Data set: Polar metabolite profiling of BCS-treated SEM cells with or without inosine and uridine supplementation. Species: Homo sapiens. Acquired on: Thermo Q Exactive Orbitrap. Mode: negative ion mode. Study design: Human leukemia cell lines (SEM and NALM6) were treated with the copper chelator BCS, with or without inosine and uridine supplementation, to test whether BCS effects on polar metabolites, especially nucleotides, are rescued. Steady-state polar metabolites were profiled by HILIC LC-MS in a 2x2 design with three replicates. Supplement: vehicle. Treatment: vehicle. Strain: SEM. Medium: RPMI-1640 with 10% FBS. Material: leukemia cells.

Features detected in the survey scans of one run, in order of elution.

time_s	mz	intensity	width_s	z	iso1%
408	106.997	2.7e5	16	-	-
408	382.052	2.5e5	20	-	-
408	293.069	2.0e5	10	-	-
408	197.056	1.5e5	14	-	-
408	409.079	1.3e5	20	-	-
408	476.072	1.3e5	12	-	-
409	308.066	1.5e6	14	-	-
409	135.025	8.5e5	15	-	-
409	338.078	6.3e5	14	-	-
409	101.005	2.6e5	7	-	-
409	123.903	1.4e5	32	-	-
409	198.987	1.3e5	12	-	-
410	87.009	1.6e6	10	-	-
410	178.993	2.2e5	65	-	-
410	353.036	1.7e5	10	-	-
410	148.995	1.4e5	31	-	-
410	233.048	1.4e5	16	-	-
410	288.975	1.3e5	34	-	-
410	72.993	1.2e5	6	-	-
412	316.991	9.0e5	15	-	-
412	396.970	8.2e5	15	-	-
412	135.074	6.0e5	17	-	-
412	211.002	5.8e5	14	-	-
412	342.021	2.8e5	10	-	-
412	85.010	2.5e5	21	-	-
412	85.008	1.7e5	19	-	-
413	135.026	1.4e6	12	-	-
413	163.018	1.2e6	12	-	-
413	255.233	1.2e6	78	-	-
413	157.013	4.8e5	15	-	-
413	163.016	4.0e5	20	-	-
413	293.051	3.9e5	35	-	-
413	227.202	2.0e5	8	-	-
413	351.055	1.8e5	16	-	-
413	247.027	1.6e5	13	-	-
413	163.011	1.6e5	12	-	-
413	264.061	1.4e5	8	-	-
414	163.079	5.1e5	9	-	-
414	329.073	3.8e5	15	-	-
414	297.153	3.4e5	71	-	-
414	365.043	1.8e5	10	-	-
414	307.190	1.8e5	15	-	-
414	203.038	1.6e5	22	-	-
414	76.764	1.5e5	24	-	-
414	322.048	1.2e5	7	-	-
415	262.062	3.4e5	8	-	-
415	103.032	2.4e5	15	-	-
415	351.002	2.1e5	27	-	-
415	124.989	1.9e5	7	-	-
416	263.058	1.5e6	22	-	-
416	117.021	1.2e6	15	-	-
416	291.053	9.0e5	26	-	-
416	487.039	7.4e5	13	-	-
416	515.034	6.1e5	13	-	-
416	313.023	5.9e5	17	-	-
416	103.008	4.0e5	17	-	-
416	101.005	3.4e5	8	-	-
416	418.995	3.2e5	17	-	-
416	145.032	2.4e5	16	-	-
416	102.977	2.2e5	13	-	-
416	247.063	2.2e5	13	-	-
416	325.058	2.0e5	24	-	-
416	535.052	1.8e5	23	-	-
417	134.990	7.6e5	12	-	-
417	103.001	4.9e5	13	-	-
417	394.975	4.9e5	8	-	-
417	105.009	4.8e5	17	-	-
417	323.008	3.5e5	10	-	-
417	135.042	3.2e5	13	-	-
417	102.976	2.3e5	14	-	-
417	103.031	2.0e5	15	-	-
417	271.067	1.9e5	17	-	-
417	278.929	1.3e5	12	-	-
417	425.094	1.1e5	15	-	-
418	369.013	1.3e6	21	1	21
418	135.036	1.3e6	17	-	-
418	163.032	1.2e6	19	-	-
418	162.970	7.5e5	12	-	-
418	299.062	6.9e5	15	-	-
418	307.029	4.8e5	24	-	-
418	163.037	3.9e5	15	-	-
418	135.040	3.5e5	9	-	-
418	394.986	3.2e5	13	-	-
418	185.008	3.1e5	14	-	-
418	163.042	3.0e5	10	-	-
418	121.031	2.6e5	15	-	-
418	166.016	2.1e5	52	-	-
418	558.998	2.1e5	20	-	-
418	81.046	2.1e5	26	-	-
418	336.327	1.8e5	28	-	-
418	102.998	1.7e5	10	-	-
418	248.973	1.3e5	14	-	-
420	189.041	1.1e6	29	-	-
420	311.168	9.9e5	78	-	-
420	394.008	3.9e5	16	-	-
420	377.034	3.7e5	28	-	-
420	446.990	3.5e5	21	-	-
420	459.044	2.8e5	14	-	-
420	395.044	2.5e5	29	-	-
420	365.012	2.3e5	15	-	-
420	166.033	2.0e5	17	-	-
420	159.031	2.0e5	14	-	-
420	96.009	1.1e5	14	-	-
420	154.982	1.1e5	12	-	-
421	373.062	3.3e5	22	-	-
421	179.057	2.4e5	42	-	-
421	315.033	2.3e5	36	-	-
421	143.109	2.0e5	7	-	-
421	129.023	1.6e5	12	-	-
421	279.073	1.6e5	8	-	-
421	353.036	1.4e5	13	-	-
421	361.058	1.2e5	19	-	-
421	416.947	1.2e5	13	-	-
422	135.027	5.4e5	12	-	-
422	88.040	4.6e5	28	-	-
422	290.056	2.3e5	23	-	-
422	422.003	1.6e5	9	-	-
422	83.762	1.5e5	15	-	-
422	264.061	1.4e5	6	-	-
423	75.009	1.4e6	5	-	-
423	165.045	1.6e5	13	-	-
423	101.061	9.8e4	21	-	-
424	326.188	3.0e5	55	-	-
424	340.203	1.8e5	26	-	-
424	397.008	1.4e5	24	-	-
425	99.009	1.3e6	12	-	-
425	98.025	1.6e5	66	-	-
425	323.026	1.4e5	7	-	-
425	216.052	1.3e5	13	-	-
425	263.065	1.2e5	23	-	-
427	174.042	1.4e6	30	1	12
427	293.176	3.9e5	67	-	-
427	128.984	2.8e5	30	-	-
427	116.984	2.6e5	28	-	-
427	335.016	1.7e5	17	-	-
427	126.021	1.5e5	24	-	-
427	175.015	1.1e5	12	-	-
427	131.019	1.0e5	12	-	-
427	476.072	9.6e4	9	-	-
427	190.044	9.5e4	12	-	-
427	377.072	9.3e4	15	-	-
428	115.005	1.5e6	6	-	-
428	295.885	3.1e5	13	-	-
428	96.977	1.6e5	27	-	-
428	266.998	1.5e5	22	-	-
428	114.021	1.5e5	53	-	-
428	180.068	9.9e4	9	-	-
428	230.990	8.8e4	6	-	-
428	334.880	7.9e4	9	-	-
429	790.941	8.8e5	5	-	-
429	181.073	6.1e5	16	-	-
429	100.040	2.4e5	15	-	-
429	377.052	1.7e5	27	-	-
429	118.016	1.3e5	19	-	-
429	193.008	1.2e5	7	-	-
429	98.743	1.1e5	8	-	-
429	351.074	1.1e5	8	-	-
429	440.085	1.0e5	9	-	-
429	257.030	1.0e5	9	-	-
429	91.022	8.4e4	17	-	-
430	99.009	1.4e6	5	-	-
430	80.965	8.6e5	61	-	-
430	76.970	3.2e5	21	-	-
430	160.026	2.0e5	28	-	-
430	315.056	9.9e4	9	-	-
430	274.002	9.0e4	10	-	-
431	353.053	1.3e6	64	-	-
431	123.903	2.7e5	24	-	-
431	297.883	2.2e5	14	-	-
431	330.021	1.9e5	10	-	-
431	227.202	1.7e5	20	-	-
431	142.016	1.2e5	13	-	-
431	129.032	1.2e5	19	-	-
431	112.005	1.1e5	22	-	-
431	170.011	1.1e5	16	-	-
431	156.014	1.0e5	14	-	-
431	346.058	9.9e4	12	-	-
431	115.041	9.6e4	14	-	-
431	100.988	7.7e4	8	-	-
432	343.052	6.0e5	16	-	-
432	135.074	1.4e5	13	-	-
432	376.050	1.2e5	8	-	-
434	281.051	9.8e5	30	1	15
434	166.055	4.0e5	26	-	-
434	437.074	2.6e5	30	-	-
434	169.009	1.9e5	21	-	-
434	95.980	1.9e5	32	-	-
434	100.986	1.5e5	23	-	-
435	331.028	3.1e5	10	-	-
435	367.032	1.1e5	10	-	-
435	394.756	9.6e4	13	-	-
435	306.904	8.3e4	10	-	-
435	153.032	8.1e4	8	-	-
436	75.009	5.8e5	7	-	-
436	350.041	5.2e5	20	-	-
436	322.048	2.8e5	33	-	-
436	397.043	2.0e5	9	-	-
436	302.052	1.3e5	14	-	-
436	421.079	1.2e5	17	-	-
436	152.037	9.7e4	13	-	-
